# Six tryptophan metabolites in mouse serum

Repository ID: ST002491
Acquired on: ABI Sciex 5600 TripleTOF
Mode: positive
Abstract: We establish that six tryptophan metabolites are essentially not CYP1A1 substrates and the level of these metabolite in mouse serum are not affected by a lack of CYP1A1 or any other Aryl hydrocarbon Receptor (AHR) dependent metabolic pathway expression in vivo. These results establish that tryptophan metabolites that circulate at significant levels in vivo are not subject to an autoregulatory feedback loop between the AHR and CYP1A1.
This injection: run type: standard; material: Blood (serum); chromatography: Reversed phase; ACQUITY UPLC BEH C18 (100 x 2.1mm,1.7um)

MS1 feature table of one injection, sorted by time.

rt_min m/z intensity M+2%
1.81 182.985 1.2e2 -
1.81 310.850 8.9e1 -
1.81 139.988 5.2e1 -
1.81 178.123 4.8e1 -
1.81 229.142 4.6e1 -
1.81 218.929 4.5e1 -
1.81 83.997 4.2e1 -
1.81 219.174 3.4e1 -
1.81 285.850 3.2e1 -
1.86 68.993 1.0e2 -
1.86 140.992 6.7e1 -
1.86 186.982 6.4e1 -
1.86 81.937 5.5e1 -
1.90 193.920 7.4e1 -
1.90 138.972 4.9e1 -
1.90 331.211 4.5e1 -
1.90 174.953 4.1e1 -
1.90 75.044 2.9e1 -
1.90 123.965 2.9e1 -
1.94 208.943 3.9e2 -
1.94 247.892 1.0e2 -
1.94 294.863 9.9e1 -
1.94 101.964 7.3e1 -
1.94 363.073 7.1e1 -
1.94 297.083 7.0e1 -
1.94 234.945 6.8e1 -
1.94 185.925 6.2e1 -
1.94 414.268 6.1e1 -
1.94 277.863 5.6e1 -
1.94 283.825 5.4e1 -
1.94 95.973 4.8e1 -
1.94 126.054 4.6e1 -
1.94 234.863 4.3e1 -
1.94 69.044 3.8e1 -
1.94 206.949 3.6e1 -
1.94 129.971 3.0e1 -
1.99 273.890 6.5e1 -
1.99 221.154 5.0e1 -
1.99 301.073 3.9e1 -
1.99 120.969 3.8e1 -
2.03 115.963 5.4e1 -
2.03 125.984 4.6e1 -
2.03 315.177 3.7e1 -
2.03 268.909 3.2e1 -
2.07 155.002 1.8e2 -
2.07 313.142 1.5e2 -
2.07 304.889 8.1e1 -
2.07 333.807 7.7e1 -
2.07 56.964 5.3e1 -
2.07 330.838 5.1e1 -
2.07 170.997 4.7e1 -
2.07 262.859 4.6e1 -
2.07 69.014 4.2e1 -
2.07 147.112 3.7e1 -
2.07 256.892 3.4e1 -
2.07 107.950 3.1e1 -
2.12 160.963 5.4e1 -
2.12 400.757 5.2e1 -
2.12 237.941 3.8e1 -
2.12 223.096 3.6e1 -
2.16 131.929 2.7e2 -
2.16 131.967 1.1e2 -
2.16 353.866 5.1e1 -
2.16 241.251 4.8e1 -
2.16 219.177 4.4e1 -
2.16 290.892 3.7e1 -
2.20 309.202 1.0e2 -
2.20 436.342 9.8e1 -
2.20 213.922 9.0e1 -
2.20 157.965 8.7e1 -
2.20 274.096 8.4e1 -
2.20 148.933 7.3e1 -
2.20 356.278 6.9e1 -
2.20 140.961 6.4e1 -
2.20 145.133 6.1e1 -
2.20 193.121 6.1e1 -
2.20 196.916 5.7e1 -
2.20 143.081 5.4e1 -
2.20 110.977 2.9e1 -
2.25 359.204 2.0e2 -
2.25 331.815 1.5e2 -
2.25 241.883 1.2e2 -
2.25 62.866 1.0e2 -
2.25 355.108 9.6e1 -
2.25 271.264 7.8e1 -
2.25 332.279 7.4e1 -
2.25 138.969 6.3e1 -
2.25 123.043 5.6e1 -
2.29 258.885 2.0e2 -
2.29 310.114 1.1e2 -
2.29 275.163 1.0e2 -
2.29 445.120 9.9e1 -
2.29 77.343 9.6e1 -
2.29 140.994 9.4e1 -
2.29 115.938 7.6e1 -
2.29 87.923 6.8e1 -
2.29 307.863 6.4e1 -
2.29 153.055 5.4e1 -
2.29 313.904 4.6e1 -
2.29 143.117 4.4e1 -
2.29 56.049 4.1e1 -
2.33 392.286 1.5e2 -
2.33 519.137 1.3e2 -
2.33 253.179 1.2e2 -
2.33 373.096 1.2e2 -
2.33 118.940 1.0e2 -
2.33 185.114 9.7e1 -
2.33 110.008 7.8e1 -
2.33 205.085 7.3e1 -
2.33 135.945 7.2e1 -
2.33 125.966 6.9e1 -
2.33 177.090 6.8e1 -
2.33 85.941 4.3e1 -
2.33 144.065 3.7e1 -
2.38 56.942 1.3e2 -
2.38 310.844 3.7e1 -
2.42 235.170 6.0e1 -
2.42 249.112 4.3e1 -
2.46 218.926 5.3e1 -
2.46 355.069 4.4e1 -
2.46 286.832 3.6e1 -
2.46 114.110 2.9e1 -
2.51 285.277 1.0e2 -
2.51 263.900 6.5e1 -
2.51 313.848 5.2e1 -
2.51 107.950 5.0e1 -
2.51 91.054 3.6e1 -
2.55 75.026 1.1e3 -
2.55 189.961 3.8e2 -
2.55 232.980 2.0e2 -
2.55 204.936 1.6e2 -
2.55 194.940 1.2e2 -
2.55 204.985 1.1e2 -
2.55 257.248 8.4e1 -
2.55 127.038 7.5e1 -
2.55 226.911 6.5e1 -
2.55 164.920 5.4e1 -
2.55 343.837 4.4e1 -
2.55 246.863 4.0e1 -
2.55 90.947 4.0e1 -
2.55 310.206 3.8e1 -
2.59 393.296 1.6e2 -
2.59 311.882 8.4e1 -
2.59 141.936 7.2e1 -
2.59 141.069 6.5e1 -
2.59 286.921 5.8e1 -
2.59 223.095 5.6e1 -
2.59 209.945 4.4e1 -
2.59 155.971 3.8e1 -
2.59 356.072 2.9e1 -
2.64 159.113 6.7e1 -
2.64 273.890 4.9e1 -
2.64 130.049 2.9e1 -
2.68 309.204 1.1e2 -
2.68 193.918 8.3e1 -
2.68 304.893 8.0e1 -
2.68 363.077 7.3e1 -
2.68 134.081 6.2e1 -
2.68 139.041 3.6e1 -
2.72 257.146 1.7e2 -
2.72 241.887 1.2e2 -
2.72 100.932 9.8e1 -
2.72 285.279 8.3e1 -
2.72 195.103 8.2e1 -
2.72 245.892 8.0e1 -
2.72 274.093 7.4e1 -
2.72 301.079 6.4e1 -
2.72 179.105 5.8e1 -
2.72 155.002 3.6e1 -
2.76 195.912 3.2e2 -
2.76 341.094 1.4e2 -
2.76 136.061 1.0e2 -
2.76 295.835 1.0e2 -
2.76 245.078 9.2e1 -
2.76 446.122 8.9e1 -
2.76 303.882 8.8e1 -
2.76 73.945 8.5e1 -
2.76 177.055 7.8e1 -
2.76 69.011 6.3e1 -
2.76 536.166 4.9e1 -
2.76 147.114 4.9e1 -
2.76 146.060 3.6e1 -
2.76 121.101 3.5e1 -
2.81 127.971 5.0e1 -
2.81 217.860 3.5e1 -
2.85 253.834 1.1e2 -
2.85 295.851 9.0e1 -
2.85 223.906 7.8e1 -
2.85 226.953 7.7e1 -
2.85 121.064 5.4e1 -
2.85 153.059 5.0e1 -
2.85 116.971 4.0e1 -
2.89 194.117 1.1e3 -
2.89 204.098 2.2e2 -
2.89 332.095 1.4e2 -
2.89 191.936 1.1e2 -
2.89 62.866 1.0e2 -
2.89 286.920 9.1e1 -
2.89 279.157 7.2e1 -
2.89 151.110 5.3e1 -
2.94 234.097 2.9e2 -
2.94 239.089 1.4e2 -
2.94 336.129 1.2e2 -
2.94 167.106 9.5e1 -
2.94 125.967 7.0e1 -
2.94 371.315 6.9e1 -
2.94 235.168 5.8e1 -
2.94 218.929 5.6e1 -
2.94 144.959 5.0e1 -
2.94 314.146 4.9e1 -
2.94 123.043 3.5e1 -
2.98 173.078 8.8e2 -
2.98 178.122 2.5e2 -
2.98 122.096 1.4e2 -
2.98 301.140 1.0e2 -
2.98 183.073 1.0e2 -
2.98 181.930 8.1e1 -
2.98 181.092 6.7e1 -
2.98 291.859 5.7e1 -
2.98 109.943 4.2e1 -
3.02 55.011 1.5e2 -
3.02 209.091 1.2e2 -
3.02 276.119 1.1e2 -
3.02 208.133 7.2e1 -
3.07 113.963 3.8e2 -
3.07 129.971 2.7e2 -
3.07 140.993 7.3e1 -
3.07 138.973 4.0e1 -
3.11 67.021 2.9e1 -
3.15 225.916 6.1e1 -
3.15 221.152 5.7e1 -
3.15 123.962 5.6e1 -
3.15 157.093 5.4e1 -
3.15 131.118 5.1e1 -
3.15 223.064 4.3e1 -
3.15 223.095 4.2e1 -
3.20 171.063 8.8e1 -
3.20 349.057 2.8e1 -
3.24 125.987 6.3e1 -
3.24 143.081 5.9e1 -
3.24 536.165 5.7e1 -
3.24 359.204 5.4e1 -
3.24 63.998 4.0e1 -
3.28 296.862 6.9e1 -
3.28 271.037 4.4e1 -
3.28 356.276 4.3e1 -
3.28 161.012 3.4e1 -
3.33 275.161 7.6e1 -
3.33 414.266 7.4e1 -
3.33 241.884 5.2e1 -
3.33 136.062 4.6e1 -
3.33 155.002 3.5e1 -
3.33 271.265 2.8e1 -
3.37 195.101 9.9e1 -
3.37 138.971 6.0e1 -
3.37 278.896 5.9e1 -
3.37 230.890 5.4e1 -
3.37 416.370 5.0e1 -
3.37 123.054 4.9e1 -
3.37 78.999 4.2e1 -
3.37 53.939 4.2e1 -
3.41 436.335 9.2e1 -
3.41 386.148 7.5e1 -
3.41 303.882 7.5e1 -
3.41 274.090 3.9e1 -
3.46 262.860 8.3e1 -
3.46 127.038 4.3e1 -
3.46 139.041 3.5e1 -
3.50 293.856 1.1e2 -
3.50 257.143 1.0e2 -
3.50 310.849 5.8e1 -
3.50 375.850 5.7e1 -
3.50 387.151 4.2e1 -
3.50 118.941 4.2e1 -
3.50 177.089 3.9e1 -
3.50 167.104 2.4e1 -
3.54 361.232 2.2e2 -
3.54 371.312 8.8e1 -
3.54 351.100 7.1e1 -
3.54 292.868 6.5e1 -
3.54 187.923 6.3e1 -
3.54 115.939 4.9e1 -
3.54 107.950 3.5e1 -
3.54 91.054 3.2e1 -
3.54 184.925 3.1e1 -
3.58 445.125 1.3e2 -
3.58 126.968 9.5e1 -
3.58 226.950 8.8e1 -
3.58 297.105 7.6e1 -
3.58 384.250 5.8e1 -
3.58 174.954 3.9e1 -
3.58 117.960 3.2e1 -
3.63 217.103 9.7e2 -
3.63 384.310 2.2e2 -
3.63 195.121 1.5e2 -
3.63 265.903 1.3e2 -
3.63 215.124 1.3e2 -
3.63 205.084 7.0e1 -
3.63 146.937 5.7e1 -
3.63 313.880 5.1e1 -
3.67 142.963 1.2e2 -
3.67 263.899 3.6e1 -
3.71 178.122 1.0e2 -
3.71 273.167 6.1e1 -
3.71 216.098 5.7e1 -
3.71 139.074 3.8e1 -
3.71 180.066 3.0e1 -
3.76 327.079 5.5e1 -
3.76 76.486 2.7e1 -
3.80 307.863 4.3e1 -
3.80 219.897 2.9e1 -
3.80 78.999 2.2e1 -
3.84 138.971 8.4e1 -
3.84 215.126 4.6e1 -
3.84 115.076 4.3e1 -
3.84 372.101 4.2e1 -
3.84 137.060 3.7e1 -
3.84 301.076 3.3e1 -
3.89 279.093 2.0e2 -
3.89 336.128 1.7e2 -
3.89 157.083 1.6e2 -
3.89 293.852 1.6e2 -
3.89 296.860 9.0e1 -
3.89 182.983 8.8e1 -
3.89 286.921 7.7e1 -
3.89 245.893 7.4e1 -
3.89 355.071 6.9e1 -
3.89 304.891 5.1e1 -
3.89 69.044 3.5e1 -
3.89 80.947 3.1e1 -
3.93 255.059 6.0e2 -
3.93 187.071 8.7e1 -
3.93 234.095 5.7e1 -
3.93 293.112 3.8e1 -
3.93 253.835 3.1e1 -
3.97 353.865 3.4e1 -
3.97 177.054 3.2e1 -
3.97 223.906 3.2e1 -
4.02 157.965 9.3e1 -
4.02 191.936 8.9e1 -
4.02 164.920 8.4e1 -
4.02 355.111 8.0e1 -
4.02 56.964 6.4e1 -
4.02 218.928 6.0e1 -
4.02 172.954 5.9e1 -
4.02 179.105 4.8e1 -
4.06 371.100 1.2e2 -
4.10 160.964 8.3e1 -
4.10 356.277 6.9e1 -
4.10 131.119 6.7e1 -
4.10 205.088 5.9e1 -
4.10 332.283 5.3e1 -
4.10 101.964 4.6e1 -
4.10 219.174 4.5e1 -
4.10 250.189 4.1e1 -
4.10 80.049 4.1e1 -
4.10 372.317 3.5e1 -
4.10 90.977 3.1e1 -
4.15 116.070 1.3e2 -
4.15 297.090 1.2e2 -
4.15 256.076 1.2e2 -
4.15 285.878 9.0e1 -
4.15 234.943 7.5e1 -
4.15 181.927 6.2e1 -
4.15 174.956 5.4e1 -
4.15 265.861 5.0e1 -
4.19 261.128 3.3e2 -
4.19 257.146 1.4e2 -
4.19 141.071 1.1e2 -
4.19 313.879 1.1e2 -
4.19 226.907 9.0e1 -
4.19 127.039 9.0e1 -
4.19 273.109 7.7e1 -
4.19 206.102 7.6e1 -
4.19 145.050 7.6e1 -
4.19 400.167 6.1e1 -
4.19 229.141 6.0e1 -
4.19 241.253 5.0e1 -
4.19 311.118 4.7e1 -
4.19 292.101 4.2e1 -
4.23 284.207 7.8e2 -
4.23 239.148 3.6e2 -
4.23 275.109 1.2e2 -
4.28 301.140 1.2e2 -
4.28 193.122 4.9e1 -
4.28 158.096 4.7e1 -
4.28 314.149 3.2e1 -
4.32 157.083 6.6e2 -
4.32 241.883 4.6e1 -
4.32 237.863 2.3e1 -
4.36 221.152 5.6e1 -
4.36 233.077 3.5e1 -
4.36 118.939 2.9e1 -
4.40 181.084 2.9e2 -
4.40 197.086 1.6e2 -
4.40 193.083 5.5e1 -
4.40 327.076 5.5e1 -
4.40 536.163 5.1e1 -
4.40 141.090 4.2e1 -
4.40 147.113 2.7e1 -
